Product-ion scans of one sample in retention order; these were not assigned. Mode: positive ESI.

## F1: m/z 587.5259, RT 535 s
{"productMz": [168.840, 174.941, 181.027, 183.955, 262.983, 304.871, 344.885, 344.976, 371.167, 386.814, 417.657, 418.930, 566.898, 585.534], "h": [583, 511, 630, 618, 797, 654, 547, 999, 630, 523, 523, 654, 642, 844]}

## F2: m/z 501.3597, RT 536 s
{"productMz": [104.989, 133.088, 184.899, 186.999, 188.007, 196.967, 259.132, 268.991, 271.019, 312.167, 335.179, 352.986, 376.310, 484.459], "h": [684, 602, 904, 575, 548, 821, 725, 999, 520, 575, 712, 575, 520, 534]}

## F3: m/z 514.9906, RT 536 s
{"productMz": [104.990, 128.957, 184.892, 186.996, 187.031, 189.011, 258.022, 266.899, 268.996, 270.007, 273.112, 284.987, 299.192, 345.003], "h": [580, 107, 158, 999, 110, 130, 112, 162, 601, 192, 126, 114, 112, 107]}

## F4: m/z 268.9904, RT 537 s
{"productMz": [104.991, 127.951, 137.096, 157.977, 168.925, 184.978, 186.996, 187.014, 189.055, 210.989, 213.045, 224.126, 229.140, 253.161], "h": [999, 89, 113, 101, 86, 129, 93, 211, 89, 93, 108, 120, 84, 144]}

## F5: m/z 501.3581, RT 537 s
{"productMz": [104.993, 144.986, 146.997, 172.971, 184.986, 185.888, 186.995, 228.990, 255.966, 308.245, 315.171, 364.299, 379.147, 471.223], "h": [774, 619, 591, 718, 746, 732, 999, 689, 676, 732, 732, 661, 718, 872]}

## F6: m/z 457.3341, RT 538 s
{"productMz": [104.995, 128.947, 185.888, 214.924, 231.957, 269.068, 269.277, 287.167, 313.021, 357.085, 375.018, 397.275, 431.510, 455.216], "h": [999, 364, 402, 364, 495, 420, 439, 373, 448, 411, 420, 373, 411, 392]}

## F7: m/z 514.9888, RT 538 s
{"productMz": [104.991, 128.953, 143.067, 184.889, 186.997, 187.997, 266.890, 268.999, 269.947, 295.014, 312.933, 359.257, 446.825, 495.224], "h": [484, 129, 134, 202, 999, 115, 143, 331, 113, 110, 110, 113, 122, 108]}

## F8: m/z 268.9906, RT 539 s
{"productMz": [63.010, 104.992, 106.006, 111.947, 126.970, 129.988, 166.928, 181.900, 184.883, 185.893, 186.993, 189.000, 189.060, 237.021], "h": [123, 999, 138, 95, 102, 110, 95, 100, 89, 89, 184, 123, 202, 92]}

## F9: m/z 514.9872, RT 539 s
{"productMz": [104.938, 104.992, 128.952, 184.894, 186.997, 188.003, 189.044, 190.062, 215.082, 268.996, 293.997, 304.027, 350.889, 351.007], "h": [111, 449, 120, 333, 999, 123, 109, 136, 109, 400, 123, 106, 111, 118]}

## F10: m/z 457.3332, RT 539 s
{"productMz": [104.999, 129.986, 151.973, 193.784, 211.990, 226.142, 231.164, 294.000, 294.154, 294.959, 307.250, 341.194, 343.007, 357.108], "h": [339, 405, 429, 372, 999, 363, 347, 652, 388, 347, 396, 347, 388, 363]}

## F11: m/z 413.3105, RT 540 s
{"productMz": [104.992, 128.961, 139.030, 177.056, 184.889, 184.927, 195.007, 269.003, 309.828, 314.275, 371.160, 387.220, 397.152, 397.295], "h": [683, 701, 683, 806, 719, 701, 771, 999, 701, 701, 771, 824, 771, 824]}

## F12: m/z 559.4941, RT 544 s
{"productMz": [192.847, 228.987, 229.991, 325.320, 347.152, 350.279, 354.973, 371.154, 374.892, 395.083, 396.139, 481.195, 482.212, 516.387], "h": [504, 999, 429, 457, 448, 588, 420, 411, 448, 514, 448, 896, 411, 411]}

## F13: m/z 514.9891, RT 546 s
{"productMz": [104.993, 128.952, 166.087, 181.037, 184.890, 186.996, 188.004, 200.125, 222.975, 228.034, 266.889, 269.000, 271.100, 439.850], "h": [506, 143, 91, 103, 203, 999, 124, 85, 102, 94, 89, 220, 82, 88]}

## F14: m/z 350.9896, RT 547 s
{"productMz": [61.090, 104.992, 105.996, 184.888, 185.883, 186.997, 187.149, 189.003, 193.040, 253.038, 269.005, 277.160, 291.181, 335.048], "h": [105, 999, 116, 342, 94, 511, 123, 91, 110, 112, 217, 103, 100, 110]}

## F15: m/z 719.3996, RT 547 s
{"productMz": [159.081, 160.975, 182.163, 184.889, 219.049, 228.985, 229.981, 293.047, 309.129, 326.143, 368.830, 441.227, 450.993, 558.911], "h": [304, 298, 384, 324, 357, 999, 298, 317, 331, 351, 371, 337, 304, 324]}

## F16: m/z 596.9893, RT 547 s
{"productMz": [104.991, 107.965, 184.891, 186.996, 211.984, 224.889, 250.895, 266.893, 267.899, 269.002, 270.007, 310.309, 312.298, 348.899], "h": [285, 124, 270, 634, 117, 139, 136, 197, 149, 999, 192, 283, 117, 122]}

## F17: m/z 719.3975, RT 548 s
{"productMz": [186.992, 231.040, 287.852, 308.877, 370.209, 392.989, 411.822, 415.194, 453.068, 453.932, 487.059, 495.251, 627.882, 635.900], "h": [625, 417, 400, 486, 478, 999, 460, 426, 417, 495, 417, 538, 451, 564]}

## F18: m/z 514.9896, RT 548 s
{"productMz": [80.072, 104.992, 113.104, 163.033, 184.889, 186.995, 187.996, 189.977, 268.998, 292.941, 294.929, 355.299, 369.923, 413.891], "h": [97, 803, 128, 103, 160, 999, 166, 107, 286, 105, 107, 113, 107, 101]}

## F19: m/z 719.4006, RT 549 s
{"productMz": [228.985, 269.002, 308.865, 308.886, 308.975, 312.045, 326.915, 371.161, 372.156, 392.996, 395.031, 435.822, 493.947, 571.001], "h": [999, 543, 576, 554, 510, 543, 597, 521, 804, 510, 565, 532, 641, 543]}

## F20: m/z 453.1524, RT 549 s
{"productMz": [104.991, 122.093, 145.947, 180.089, 184.896, 186.996, 230.110, 233.146, 250.876, 369.356, 370.757, 371.165, 372.166, 373.165], "h": [88, 95, 99, 104, 115, 135, 123, 90, 101, 95, 130, 999, 106, 101]}

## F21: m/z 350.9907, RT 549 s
{"productMz": [104.991, 135.078, 184.890, 186.997, 188.001, 190.049, 213.011, 215.178, 252.178, 266.891, 268.997, 330.951, 333.151, 349.179], "h": [999, 94, 277, 747, 180, 88, 107, 82, 90, 80, 144, 94, 76, 78]}

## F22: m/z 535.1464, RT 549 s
{"productMz": [128.951, 167.016, 175.030, 184.884, 187.001, 282.280, 351.132, 371.110, 371.162, 372.171, 372.206, 389.170, 532.380, 533.454], "h": [185, 134, 128, 141, 118, 134, 121, 185, 999, 218, 154, 170, 116, 118]}

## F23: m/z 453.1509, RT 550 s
{"productMz": [47.071, 104.991, 305.006, 310.963, 326.010, 369.357, 370.294, 371.163, 371.976, 372.171, 373.157, 389.137, 393.223, 415.004], "h": [114, 108, 103, 108, 116, 124, 116, 999, 116, 169, 116, 108, 103, 98]}

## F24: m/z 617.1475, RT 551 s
{"productMz": [103.989, 109.059, 186.993, 266.890, 267.889, 269.001, 356.091, 371.164, 372.161, 453.162, 471.163, 540.018, 592.740, 615.579], "h": [196, 190, 193, 196, 179, 245, 196, 817, 403, 713, 183, 207, 217, 999]}

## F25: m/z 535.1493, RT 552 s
{"productMz": [70.935, 104.989, 205.993, 228.989, 281.310, 289.148, 369.234, 371.164, 372.165, 374.172, 375.142, 380.298, 391.018, 532.385], "h": [126, 107, 119, 119, 116, 126, 121, 999, 328, 123, 116, 112, 121, 128]}

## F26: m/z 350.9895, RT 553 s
{"productMz": [48.001, 67.084, 92.910, 104.991, 132.037, 184.887, 185.890, 186.880, 186.996, 188.005, 199.001, 268.892, 268.997, 269.862], "h": [110, 88, 143, 999, 105, 289, 108, 103, 946, 93, 100, 110, 397, 108]}

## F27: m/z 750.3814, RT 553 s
{"productMz": [231.104, 318.999, 327.854, 345.247, 425.144, 449.794, 532.755, 661.470, 693.408, 709.374, 710.381, 711.392, 712.377, 713.380], "h": [78, 78, 76, 87, 87, 79, 76, 76, 79, 999, 364, 324, 180, 125]}

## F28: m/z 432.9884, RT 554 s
{"productMz": [78.023, 104.993, 105.994, 184.895, 186.885, 186.995, 188.001, 191.152, 214.998, 227.896, 268.998, 291.942, 372.164, 399.049], "h": [75, 480, 64, 121, 72, 999, 64, 69, 79, 67, 373, 69, 72, 83]}

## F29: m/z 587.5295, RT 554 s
{"productMz": [104.994, 181.027, 184.886, 185.891, 187.003, 228.995, 257.049, 263.023, 339.969, 344.221, 538.901, 584.866, 585.368, 585.399], "h": [675, 648, 635, 648, 688, 702, 648, 729, 688, 675, 661, 823, 999, 675]}

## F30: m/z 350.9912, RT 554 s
{"productMz": [104.992, 182.886, 184.891, 185.885, 186.889, 186.994, 187.988, 188.009, 208.880, 235.020, 268.998, 271.083, 314.925, 322.325], "h": [999, 88, 380, 140, 88, 905, 88, 104, 82, 88, 182, 88, 124, 84]}

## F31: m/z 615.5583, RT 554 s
{"productMz": [172.989, 184.892, 185.883, 185.991, 186.991, 211.993, 227.200, 250.872, 269.000, 367.068, 371.159, 394.854, 427.357, 453.163], "h": [460, 470, 441, 451, 666, 529, 656, 460, 872, 588, 999, 500, 500, 901]}

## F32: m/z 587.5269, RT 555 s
{"productMz": [130.000, 177.049, 184.888, 185.883, 257.046, 299.306, 304.885, 323.980, 339.038, 373.869, 584.417, 584.867, 585.362, 585.540], "h": [753, 681, 681, 652, 594, 594, 854, 695, 608, 739, 623, 768, 825, 999]}

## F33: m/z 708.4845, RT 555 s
{"productMz": [439.200, 495.263, 496.264, 497.272, 551.323, 552.324, 555.170, 607.390, 608.398, 609.397, 621.063, 663.453, 664.451, 665.472], "h": [404, 999, 270, 234, 857, 336, 155, 770, 366, 191, 168, 898, 346, 338]}

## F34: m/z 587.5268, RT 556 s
{"productMz": [104.991, 167.165, 263.033, 267.896, 307.136, 333.281, 343.177, 371.274, 390.103, 397.296, 401.807, 450.250, 584.370, 585.433], "h": [757, 790, 774, 854, 806, 822, 757, 774, 822, 757, 774, 838, 999, 806]}

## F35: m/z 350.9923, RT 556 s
{"productMz": [104.991, 105.994, 128.961, 132.999, 160.104, 184.886, 184.985, 185.964, 186.997, 187.993, 189.009, 189.052, 269.000, 277.147], "h": [678, 167, 120, 99, 85, 148, 175, 99, 999, 83, 124, 99, 154, 100]}

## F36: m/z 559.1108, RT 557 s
{"productMz": [104.991, 199.088, 207.034, 207.074, 228.987, 263.859, 266.264, 269.003, 299.077, 317.212, 355.101, 468.039, 518.355, 557.427], "h": [259, 289, 284, 299, 999, 259, 253, 269, 345, 269, 395, 259, 350, 304]}

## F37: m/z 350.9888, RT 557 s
{"productMz": [104.992, 106.994, 107.051, 164.918, 168.993, 184.889, 185.905, 186.998, 211.010, 214.013, 225.873, 269.001, 271.091, 349.201], "h": [999, 64, 83, 63, 68, 263, 58, 468, 77, 55, 63, 124, 55, 64]}

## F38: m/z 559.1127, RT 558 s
{"productMz": [132.039, 186.991, 209.028, 212.955, 228.989, 247.955, 266.891, 301.049, 303.137, 315.201, 371.170, 372.163, 517.766, 518.372], "h": [380, 345, 373, 394, 471, 338, 450, 429, 345, 345, 345, 542, 338, 999]}

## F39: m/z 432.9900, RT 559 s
{"productMz": [50.925, 104.992, 106.000, 106.858, 149.017, 184.890, 186.997, 188.001, 191.026, 226.166, 226.882, 268.997, 308.915, 354.183], "h": [132, 999, 175, 135, 145, 293, 926, 129, 132, 145, 142, 165, 135, 139]}

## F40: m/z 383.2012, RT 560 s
{"productMz": [104.991, 184.890, 228.087, 229.107, 240.971, 261.136, 263.803, 267.723, 301.211, 301.278, 302.213, 304.961, 319.216, 340.287], "h": [173, 57, 58, 74, 71, 69, 57, 83, 999, 107, 339, 67, 77, 60]}

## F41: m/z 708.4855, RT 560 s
{"productMz": [439.200, 440.203, 495.266, 496.272, 551.328, 552.336, 553.320, 607.392, 608.386, 609.394, 663.456, 664.456, 665.462, 666.447], "h": [184, 96, 707, 328, 894, 370, 137, 999, 370, 95, 681, 342, 135, 87]}

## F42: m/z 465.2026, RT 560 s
{"productMz": [84.989, 104.990, 116.996, 135.008, 160.038, 175.038, 188.001, 217.099, 301.210, 302.216, 304.964, 311.088, 421.025, 429.369], "h": [125, 192, 136, 178, 131, 153, 145, 117, 999, 295, 122, 136, 153, 142]}

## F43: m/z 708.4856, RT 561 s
{"productMz": [439.205, 495.263, 496.270, 497.270, 551.326, 552.331, 553.334, 607.392, 608.396, 608.438, 609.391, 663.453, 664.459, 705.502], "h": [115, 999, 93, 137, 640, 261, 176, 661, 454, 116, 122, 540, 315, 94]}

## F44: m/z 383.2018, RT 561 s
{"productMz": [104.885, 104.990, 135.112, 197.028, 217.080, 219.005, 228.190, 255.060, 265.872, 289.081, 301.216, 301.961, 302.206, 303.182], "h": [103, 142, 78, 79, 83, 72, 70, 72, 70, 70, 999, 70, 98, 118]}

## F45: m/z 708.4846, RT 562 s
{"productMz": [186.990, 269.002, 383.134, 439.204, 495.265, 496.267, 497.277, 551.329, 552.329, 607.389, 608.395, 663.454, 664.467, 665.462], "h": [140, 145, 140, 176, 551, 334, 204, 999, 519, 819, 417, 949, 371, 149]}

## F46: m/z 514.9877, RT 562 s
{"productMz": [104.991, 150.897, 174.137, 179.065, 184.894, 186.996, 188.004, 211.996, 252.943, 266.898, 266.969, 268.999, 270.000, 351.028], "h": [376, 105, 109, 99, 192, 999, 175, 161, 112, 99, 99, 559, 246, 112]}

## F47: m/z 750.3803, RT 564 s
{"productMz": [104.989, 172.987, 269.000, 271.000, 371.163, 408.861, 693.343, 709.213, 709.386, 709.482, 710.381, 710.802, 711.380, 712.395], "h": [68, 60, 72, 73, 75, 68, 83, 61, 999, 129, 479, 63, 524, 167]}

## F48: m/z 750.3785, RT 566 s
{"productMz": [184.896, 228.984, 279.951, 294.967, 308.898, 379.888, 588.564, 612.102, 695.340, 709.380, 710.394, 711.380, 712.376, 713.385], "h": [87, 129, 85, 85, 85, 98, 90, 83, 115, 999, 655, 438, 227, 95]}

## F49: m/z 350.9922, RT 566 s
{"productMz": [104.010, 104.991, 105.990, 107.007, 128.954, 184.889, 184.973, 185.886, 186.996, 187.992, 229.095, 266.894, 268.998, 349.164], "h": [100, 999, 82, 91, 73, 536, 177, 87, 777, 77, 82, 82, 144, 71]}

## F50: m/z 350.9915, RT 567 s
{"productMz": [68.076, 104.991, 105.994, 184.889, 184.921, 184.974, 185.894, 186.996, 187.037, 252.127, 268.999, 270.009, 288.280, 349.162], "h": [121, 999, 97, 314, 112, 108, 117, 660, 132, 101, 330, 99, 110, 128]}

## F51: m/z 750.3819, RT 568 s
{"productMz": [184.886, 257.128, 266.888, 496.802, 509.510, 549.119, 669.520, 707.561, 709.381, 710.384, 710.480, 711.377, 712.375, 713.390], "h": [68, 65, 108, 73, 68, 66, 70, 83, 999, 567, 90, 598, 274, 70]}

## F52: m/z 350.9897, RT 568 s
{"productMz": [80.108, 104.991, 105.998, 129.982, 184.892, 184.970, 185.907, 186.997, 187.039, 187.995, 205.055, 208.019, 269.004, 272.163], "h": [93, 999, 66, 79, 549, 95, 81, 996, 91, 91, 78, 88, 221, 66]}

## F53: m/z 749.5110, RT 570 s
{"productMz": [100.138, 254.980, 257.125, 378.176, 398.041, 434.979, 596.949, 647.420, 695.368, 709.383, 710.388, 711.380, 712.386, 713.492], "h": [57, 159, 53, 56, 57, 65, 57, 64, 61, 999, 233, 432, 159, 56]}

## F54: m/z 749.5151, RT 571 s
{"productMz": [186.989, 269.000, 423.206, 693.338, 696.448, 709.377, 709.497, 710.380, 710.658, 711.373, 711.381, 712.363, 712.404, 713.412], "h": [85, 163, 84, 119, 109, 999, 104, 419, 99, 463, 243, 270, 243, 107]}

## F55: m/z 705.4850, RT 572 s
{"productMz": [180.925, 186.998, 228.986, 269.003, 439.195, 495.267, 496.271, 551.324, 552.341, 607.392, 608.392, 661.432, 663.451, 664.457], "h": [79, 85, 62, 101, 119, 783, 163, 673, 208, 999, 220, 83, 699, 304]}

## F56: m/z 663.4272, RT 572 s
{"productMz": [154.969, 228.990, 268.998, 279.980, 311.292, 375.979, 383.139, 495.264, 496.285, 551.321, 552.330, 607.374, 614.898, 661.486], "h": [84, 96, 182, 84, 150, 105, 122, 103, 103, 184, 96, 121, 93, 999]}

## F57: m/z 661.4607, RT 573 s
{"productMz": [129.986, 147.173, 184.888, 211.996, 253.984, 303.185, 305.120, 357.264, 495.259, 496.273, 511.261, 551.324, 601.383, 607.389], "h": [199, 203, 344, 191, 290, 199, 199, 211, 999, 332, 216, 696, 265, 253]}

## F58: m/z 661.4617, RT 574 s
{"productMz": [175.120, 187.002, 303.279, 330.995, 383.123, 417.179, 439.190, 479.483, 491.127, 495.299, 500.328, 519.080, 607.389, 609.362], "h": [484, 999, 526, 494, 473, 599, 589, 484, 505, 778, 526, 473, 841, 526]}

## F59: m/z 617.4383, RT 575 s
{"productMz": [129.989, 225.889, 248.927, 267.890, 269.004, 274.996, 294.010, 371.161, 407.958, 415.974, 454.160, 540.002, 574.886, 615.578], "h": [126, 93, 93, 89, 178, 85, 102, 128, 105, 164, 87, 148, 84, 999]}

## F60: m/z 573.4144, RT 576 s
{"productMz": [104.991, 173.026, 182.891, 184.885, 186.989, 228.996, 266.898, 304.260, 346.790, 350.864, 404.362, 434.225, 493.037, 498.283], "h": [628, 403, 403, 999, 717, 403, 653, 419, 395, 395, 403, 403, 475, 427]}

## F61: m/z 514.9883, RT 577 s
{"productMz": [104.989, 105.028, 129.980, 184.891, 186.997, 206.974, 266.892, 269.000, 269.988, 271.003, 273.201, 309.171, 348.886, 435.245], "h": [477, 99, 103, 282, 999, 96, 251, 974, 112, 186, 96, 103, 184, 107]}

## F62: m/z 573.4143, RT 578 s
{"productMz": [184.892, 227.212, 242.861, 244.964, 245.132, 261.152, 261.863, 291.887, 316.847, 385.187, 490.836, 493.982, 494.844, 571.367], "h": [999, 426, 441, 480, 403, 534, 387, 372, 464, 728, 410, 441, 372, 464]}

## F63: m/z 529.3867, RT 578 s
{"productMz": [65.092, 104.990, 105.994, 186.885, 186.993, 191.158, 232.133, 250.001, 283.258, 284.971, 324.815, 367.198, 472.303, 527.312], "h": [654, 471, 494, 597, 999, 528, 505, 505, 471, 482, 482, 563, 471, 528]}

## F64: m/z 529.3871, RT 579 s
{"productMz": [128.116, 186.996, 203.027, 244.958, 266.193, 269.009, 337.297, 367.197, 394.431, 439.170, 445.343, 448.791, 470.542, 527.421], "h": [611, 999, 564, 564, 529, 635, 541, 611, 576, 646, 741, 564, 564, 611]}

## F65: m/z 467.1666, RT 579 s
{"productMz": [128.959, 154.992, 171.132, 184.900, 185.888, 186.996, 301.203, 375.047, 385.180, 385.314, 386.184, 387.232, 388.180, 408.841], "h": [115, 103, 106, 126, 103, 113, 147, 113, 999, 101, 305, 119, 165, 110]}

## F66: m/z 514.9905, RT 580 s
{"productMz": [104.991, 106.002, 129.986, 184.889, 185.027, 186.996, 188.000, 249.903, 266.895, 266.907, 269.001, 346.801, 375.189, 513.395], "h": [575, 136, 156, 271, 150, 999, 392, 136, 141, 245, 250, 150, 153, 197]}

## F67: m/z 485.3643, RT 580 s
{"productMz": [116.108, 160.072, 161.016, 161.033, 172.981, 175.038, 184.888, 184.976, 186.993, 189.006, 206.919, 337.155, 362.006, 401.277], "h": [592, 644, 578, 631, 578, 789, 999, 552, 684, 565, 592, 710, 565, 605]}

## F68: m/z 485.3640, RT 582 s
{"productMz": [104.993, 112.960, 119.062, 129.990, 131.994, 207.870, 220.901, 247.908, 302.859, 346.793, 346.901, 371.171, 441.386, 483.349], "h": [640, 983, 749, 858, 702, 562, 780, 686, 577, 702, 608, 624, 686, 999]}

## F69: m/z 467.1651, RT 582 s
{"productMz": [104.994, 152.042, 172.114, 184.878, 184.906, 219.123, 255.124, 256.979, 266.894, 300.898, 302.208, 385.179, 385.266, 386.175], "h": [234, 121, 161, 155, 146, 146, 143, 170, 128, 131, 125, 999, 134, 446]}

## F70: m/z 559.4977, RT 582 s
{"productMz": [185.891, 203.070, 228.881, 397.329, 399.207, 436.931, 447.923, 472.498, 478.969, 486.256, 489.172, 497.374, 557.481, 557.600], "h": [764, 784, 803, 999, 882, 823, 842, 842, 901, 823, 803, 862, 979, 842]}

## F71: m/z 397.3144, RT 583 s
{"productMz": [174.182, 188.995, 228.984, 236.994, 259.129, 282.739, 311.304, 315.030, 315.115, 315.228, 317.208, 350.235, 357.147, 379.314], "h": [531, 443, 594, 594, 456, 481, 468, 544, 696, 506, 418, 620, 999, 468]}

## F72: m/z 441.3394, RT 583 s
{"productMz": [132.983, 151.109, 184.891, 185.894, 194.045, 216.853, 279.984, 301.060, 304.850, 312.283, 357.219, 385.181, 417.207, 439.266], "h": [571, 571, 999, 671, 528, 557, 571, 514, 542, 542, 657, 628, 571, 756]}

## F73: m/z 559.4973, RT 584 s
{"productMz": [106.965, 128.959, 129.990, 146.118, 177.045, 211.993, 228.884, 228.986, 229.050, 352.990, 446.699, 557.452, 557.491, 557.507], "h": [606, 523, 583, 666, 630, 559, 678, 999, 666, 559, 630, 761, 999, 535]}

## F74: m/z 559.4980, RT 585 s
{"productMz": [106.987, 171.148, 228.896, 251.875, 257.029, 299.041, 301.222, 311.130, 323.186, 374.126, 473.224, 478.216, 519.254, 557.505], "h": [494, 618, 474, 463, 608, 484, 556, 587, 463, 463, 597, 535, 999, 711]}

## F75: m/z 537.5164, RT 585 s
{"productMz": [129.988, 184.886, 185.130, 186.994, 269.013, 281.302, 282.280, 283.284, 299.303, 371.159, 378.215, 441.223, 453.157, 519.514], "h": [154, 157, 135, 452, 181, 194, 999, 199, 244, 210, 149, 144, 173, 141]}

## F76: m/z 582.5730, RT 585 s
{"productMz": [96.912, 189.783, 254.254, 281.301, 281.820, 282.280, 283.205, 283.285, 299.308, 300.314, 519.516, 537.536, 538.541, 539.545], "h": [64, 66, 79, 256, 66, 999, 70, 291, 653, 110, 80, 232, 244, 82]}

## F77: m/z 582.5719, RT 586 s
{"productMz": [130.079, 133.085, 186.994, 254.266, 281.294, 282.280, 283.282, 284.293, 299.306, 299.357, 300.305, 537.534, 538.521, 538.551], "h": [45, 50, 42, 49, 257, 999, 175, 63, 466, 54, 109, 165, 78, 104]}

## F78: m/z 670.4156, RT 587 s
{"productMz": [104.989, 161.938, 184.886, 244.945, 312.318, 339.777, 457.199, 513.258, 514.250, 529.066, 569.316, 569.384, 570.310, 625.379], "h": [181, 154, 192, 250, 149, 154, 166, 548, 227, 151, 999, 154, 218, 393]}

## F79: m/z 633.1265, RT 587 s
{"productMz": [186.996, 226.042, 284.051, 310.304, 341.087, 346.779, 357.067, 361.024, 363.312, 385.183, 386.192, 467.173, 467.202, 553.595], "h": [299, 339, 293, 547, 316, 310, 440, 485, 344, 999, 361, 547, 305, 293]}

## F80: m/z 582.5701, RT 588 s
{"productMz": [253.281, 281.297, 282.279, 283.285, 284.284, 299.308, 300.309, 309.317, 310.313, 510.272, 537.534, 538.524, 538.557, 540.401], "h": [49, 278, 999, 253, 61, 532, 80, 44, 64, 42, 269, 146, 70, 52]}

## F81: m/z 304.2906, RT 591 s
{"productMz": [91.054, 91.079, 162.908, 166.833, 179.113, 184.895, 194.832, 200.955, 212.235, 213.242, 222.978, 241.110, 249.108, 295.141], "h": [204, 110, 81, 110, 99, 90, 120, 96, 999, 105, 70, 88, 94, 94]}

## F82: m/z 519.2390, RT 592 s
{"productMz": [128.064, 184.889, 208.025, 300.777, 307.109, 308.890, 326.886, 363.173, 393.227, 418.242, 419.221, 437.229, 516.472, 517.371], "h": [279, 314, 314, 370, 426, 286, 286, 426, 335, 363, 363, 321, 300, 999]}

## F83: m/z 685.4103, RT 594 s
{"productMz": [173.020, 247.964, 345.900, 385.184, 519.177, 519.258, 519.733, 520.265, 520.334, 521.275, 605.425, 624.983, 683.262, 683.399], "h": [39, 44, 37, 39, 44, 999, 39, 307, 39, 142, 39, 42, 43, 55]}

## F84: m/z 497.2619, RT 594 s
{"productMz": [149.099, 296.803, 333.168, 368.355, 386.135, 387.157, 413.311, 431.291, 432.440, 441.218, 442.216, 479.303, 494.140, 494.289], "h": [207, 191, 199, 175, 179, 191, 314, 231, 183, 999, 442, 179, 203, 195]}

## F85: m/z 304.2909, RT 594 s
{"productMz": [62.942, 91.056, 123.114, 160.912, 184.881, 188.071, 212.235, 213.243, 214.241, 221.081, 222.986, 259.141, 262.158, 273.707], "h": [105, 352, 132, 166, 149, 108, 999, 355, 166, 129, 125, 122, 169, 135]}

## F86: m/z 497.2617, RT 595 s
{"productMz": [184.891, 208.130, 235.050, 296.258, 311.047, 323.268, 357.148, 389.124, 413.186, 423.881, 441.214, 442.217, 482.936, 494.572], "h": [95, 119, 113, 83, 99, 91, 87, 115, 81, 87, 999, 439, 83, 125]}

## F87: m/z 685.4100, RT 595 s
{"productMz": [156.102, 320.221, 516.864, 519.259, 520.262, 520.509, 521.267, 522.256, 559.258, 601.269, 614.005, 643.381, 683.248, 683.289], "h": [22, 24, 26, 999, 365, 24, 109, 23, 22, 54, 32, 27, 67, 26]}

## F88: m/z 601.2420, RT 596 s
{"productMz": [519.260, 520.264, 521.271], "h": [999, 373, 106]}

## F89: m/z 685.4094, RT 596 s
{"productMz": [96.082, 191.072, 212.146, 251.140, 415.027, 519.259, 520.266, 521.279, 521.396, 523.327, 524.328, 536.488, 683.283, 683.423], "h": [41, 37, 38, 34, 36, 999, 311, 85, 39, 33, 33, 33, 51, 37]}

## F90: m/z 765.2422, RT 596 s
{"productMz": [102.122, 293.990, 302.023, 363.062, 519.260, 520.264, 521.273, 675.872, 683.273, 685.434, 686.421, 686.456, 727.500, 763.674], "h": [193, 164, 174, 168, 999, 490, 171, 174, 300, 535, 448, 197, 161, 161]}

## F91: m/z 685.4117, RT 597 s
{"productMz": [372.186, 495.290, 518.059, 519.260, 520.264, 520.710, 521.400, 559.229, 602.240, 631.383, 642.263, 683.281, 683.388, 683.426], "h": [53, 61, 65, 999, 344, 61, 53, 66, 82, 58, 53, 91, 65, 77]}

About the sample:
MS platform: impact
Preparation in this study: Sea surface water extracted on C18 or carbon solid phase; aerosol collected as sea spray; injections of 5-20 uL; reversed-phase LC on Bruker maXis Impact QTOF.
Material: sea spray aerosol
Extract: aerosol headspace collection
Method: injection 10 uL
Study: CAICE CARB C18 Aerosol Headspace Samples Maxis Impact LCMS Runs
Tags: CAICE
Repository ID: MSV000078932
